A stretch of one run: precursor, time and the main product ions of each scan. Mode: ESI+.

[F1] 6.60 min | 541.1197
90.977 2
104.109 3
148.063 2
158.966 2
167.053 2
174.953 2
200.951 14
225.082 2
226.950 5
256.260 3
264.266 2
281.060 2
282.059 2
284.294 2
293.868 2
299.065 5
301.057 2
311.298 2
324.934 2
369.182 2
417.027 3
541.120 100

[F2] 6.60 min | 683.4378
80.949 10
140.068 10
200.946 6
273.004 9
277.210 8
297.814 9
301.079 6
306.916 8
328.120 6
345.241 7
347.791 7
429.088 8
444.202 6
476.148 10
488.280 7
501.125 14
542.489 6
553.093 6
592.790 8
618.380 8
681.566 7
683.432 100

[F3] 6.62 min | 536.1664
91.056 9
147.065 16
149.046 15
167.056 25
200.955 15
221.083 11
223.068 12
225.044 12
239.097 10
281.049 45
282.049 21
283.051 25
299.062 100
300.060 25
301.056 17
302.062 8
341.014 10
344.977 25
345.977 20
346.972 10
415.036 11
533.346 10

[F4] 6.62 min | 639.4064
128.951 5
132.013 5
167.977 5
184.893 5
200.954 14
216.942 9
226.953 8
252.873 13
264.264 5
265.269 6
298.972 6
302.156 5
303.198 8
319.232 6
368.079 6
417.322 6
446.818 6
480.986 5
513.290 5
624.459 4
637.132 6
639.411 100

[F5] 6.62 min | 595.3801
135.028 6
158.962 5
175.033 5
181.024 5
184.895 5
185.887 8
200.954 8
213.055 4
252.876 20
266.116 7
267.114 4
289.188 7
299.140 4
308.086 4
320.861 17
342.804 5
388.862 5
396.232 8
409.099 5
575.450 5
593.442 4
595.378 100

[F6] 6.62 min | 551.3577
82.945 7
213.238 7
221.039 8
262.858 9
264.280 7
271.154 8
287.137 7
300.808 7
311.974 7
345.243 13
357.149 8
362.305 7
372.769 6
386.297 12
413.168 9
413.337 7
437.298 11
438.269 7
465.237 7
484.364 7
549.357 10
551.355 100

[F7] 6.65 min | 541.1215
90.975 1
145.012 1
158.964 1
167.056 1
200.952 8
202.955 1
221.083 1
266.019 1
281.055 1
283.054 1
283.226 1
284.042 1
299.055 1
301.057 3
302.066 2
336.927 1
346.978 1
410.113 1
417.029 2
448.138 1
539.300 1
541.120 100

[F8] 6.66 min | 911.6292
86.094 9
158.964 22
200.954 15
226.955 43
264.930 10
267.000 9
283.996 9
379.170 9
432.890 8
434.921 11
446.822 11
451.178 8
459.855 8
599.486 10
638.934 10
759.575 10
775.321 10
780.600 18
839.657 18
851.115 8
853.685 12
911.633 100

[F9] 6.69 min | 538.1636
147.063 20
149.045 31
167.056 60
168.053 16
200.953 37
221.085 14
225.045 14
240.101 8
281.050 54
282.054 20
283.048 16
284.294 12
299.061 100
300.063 22
301.057 11
327.965 8
341.018 12
344.972 19
346.978 8
359.027 15
415.039 23
416.032 11

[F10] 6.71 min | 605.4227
90.975 10
128.953 16
135.000 8
184.887 7
200.953 100
201.962 10
226.953 13
264.931 7
274.216 7
281.117 7
336.934 12
341.105 6
346.780 9
363.173 7
394.907 7
404.921 6
470.801 8
477.170 7
536.929 6
561.285 6
603.416 12
605.424 93

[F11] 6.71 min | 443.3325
128.951 9
173.080 5
175.042 10
184.889 7
191.023 10
217.120 8
221.199 7
242.957 5
277.233 11
283.207 7
284.852 6
356.197 8
377.162 9
377.261 6
381.212 7
416.125 5
440.423 7
443.334 100

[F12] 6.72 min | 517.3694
103.095 4
149.043 4
158.963 5
167.058 4
184.891 20
185.892 6
195.116 4
213.164 5
223.069 8
225.043 4
244.843 4
258.281 5
282.065 4
284.263 4
299.060 18
301.062 9
343.224 5
344.978 6
352.894 4
378.260 5
455.338 4
517.373 100

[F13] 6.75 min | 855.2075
86.096 12
90.977 6
184.075 14
200.948 6
204.081 5
226.950 8
331.109 5
362.926 6
378.916 16
446.909 10
514.881 5
582.868 17
650.869 13
670.607 21
671.534 5
671.643 8
794.601 63
795.605 32
851.700 6
852.637 8
853.677 100
855.214 35

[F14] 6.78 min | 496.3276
83.061 17
90.976 82
109.065 11
158.964 100
159.967 9
226.954 63
227.947 9
240.266 9
242.842 14
252.874 8
266.179 12
339.083 9
346.130 11
351.255 7
381.094 12
397.343 9
427.294 6
437.258 11
493.219 9
493.307 16
493.386 7
494.581 10

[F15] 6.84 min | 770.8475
90.976 12
115.074 10
146.980 11
158.965 13
164.009 7
184.074 46
193.125 8
226.954 100
264.269 14
294.861 9
294.936 7
325.840 7
337.936 8
362.923 21
430.914 23
462.808 11
498.827 9
498.867 8
540.883 7
633.616 7
710.533 10
728.996 7

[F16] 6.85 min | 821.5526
125.000 4
184.073 100
185.076 10
641.598 2
821.552 13

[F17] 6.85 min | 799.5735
150.091 4
184.073 100
185.078 8
199.152 4
200.956 7
226.950 23
252.872 5
320.863 10
336.924 7
337.264 6
355.267 57
356.265 15
357.272 6
377.244 4
396.881 4
430.909 5
437.191 5
456.838 4
613.523 6
624.779 6
727.532 6
797.560 3

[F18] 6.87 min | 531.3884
80.947 4
158.963 6
184.886 3
185.886 3
191.106 4
200.952 26
205.080 3
226.953 12
249.967 4
257.126 3
284.266 7
284.974 4
293.300 3
299.070 3
306.834 3
310.831 4
373.217 4
428.340 4
506.505 3
529.381 5
529.551 3
531.388 100

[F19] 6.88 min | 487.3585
80.952 7
90.979 20
132.990 8
137.079 5
158.965 32
163.035 6
184.893 5
216.920 16
224.199 7
226.953 8
280.909 5
284.816 5
303.819 5
304.980 5
329.174 7
345.147 8
350.996 5
453.282 6
471.397 8
484.434 5
485.112 8
487.363 100

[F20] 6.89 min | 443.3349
107.966 9
128.955 9
184.886 12
233.024 5
241.040 7
244.867 7
262.861 10
327.232 7
332.006 7
443.336 100

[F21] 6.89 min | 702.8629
90.977 15
121.067 3
158.965 24
184.073 14
200.953 4
226.952 100
242.944 2
252.885 3
264.266 4
294.864 7
294.943 3
310.926 4
311.258 3
362.850 4
362.924 12
424.070 3
430.828 4
593.829 3
631.383 3
676.442 3
692.447 3
700.645 4

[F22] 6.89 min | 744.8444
90.976 8
184.074 17
200.954 100
201.955 5
202.959 6
226.950 10
270.011 6
290.865 6
294.925 5
313.287 7
336.926 50
339.152 6
368.885 5
404.912 41
407.926 7
420.908 5
457.854 7
463.239 6
472.827 10
558.487 6
567.140 5
741.334 7

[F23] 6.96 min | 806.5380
86.097 8
120.965 5
177.050 7
184.074 84
185.078 6
200.954 14
226.953 23
264.943 5
320.881 6
362.908 6
377.244 6
430.916 7
570.914 5
626.574 5
627.590 7
714.509 5
738.552 100
739.552 39
740.550 12
760.551 5
803.858 6
804.583 6

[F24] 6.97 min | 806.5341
80.948 5
86.096 5
124.999 9
158.965 6
184.074 64
185.076 9
200.951 14
226.952 14
264.928 5
294.936 5
326.901 6
336.932 5
362.935 5
389.225 4
626.591 7
627.601 4
628.583 5
673.489 4
738.552 100
739.548 33
750.577 4
804.034 5

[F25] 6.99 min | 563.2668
90.976 36
95.083 6
125.122 6
158.964 56
184.883 6
200.950 6
203.918 7
216.921 6
226.951 67
249.172 7
263.128 7
281.289 6
283.283 6
294.868 6
310.310 15
311.325 7
479.259 6
504.254 18
560.404 8
560.507 9
561.124 7
563.267 100

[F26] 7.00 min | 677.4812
123.041 3
158.965 7
200.851 3
200.952 100
201.956 6
226.955 10
233.137 3
247.241 4
264.950 4
279.147 3
292.300 19
331.234 3
336.925 19
357.245 3
430.914 5
447.908 3
474.362 4
474.979 3
674.583 3
674.767 4
675.422 17
677.479 47

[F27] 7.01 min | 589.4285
184.890 4
200.951 4
206.898 2
218.919 3
226.948 3
250.175 3
250.887 5
252.837 2
252.879 4
253.876 4
320.864 11
343.188 2
446.258 2
456.262 3
461.357 3
472.311 3
554.364 2
555.370 2
586.595 8
586.683 3
587.549 4
589.429 100

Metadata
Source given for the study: multiple bacteria species
Instrument: maXis
Extract: methanol
Medium: fecal culture medium with bile salts
Material: bacterial culture
Method: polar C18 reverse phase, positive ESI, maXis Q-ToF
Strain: Peptostreptococcaceae sp. AS15
Time: 72 h anaerobic incubation
Dataset: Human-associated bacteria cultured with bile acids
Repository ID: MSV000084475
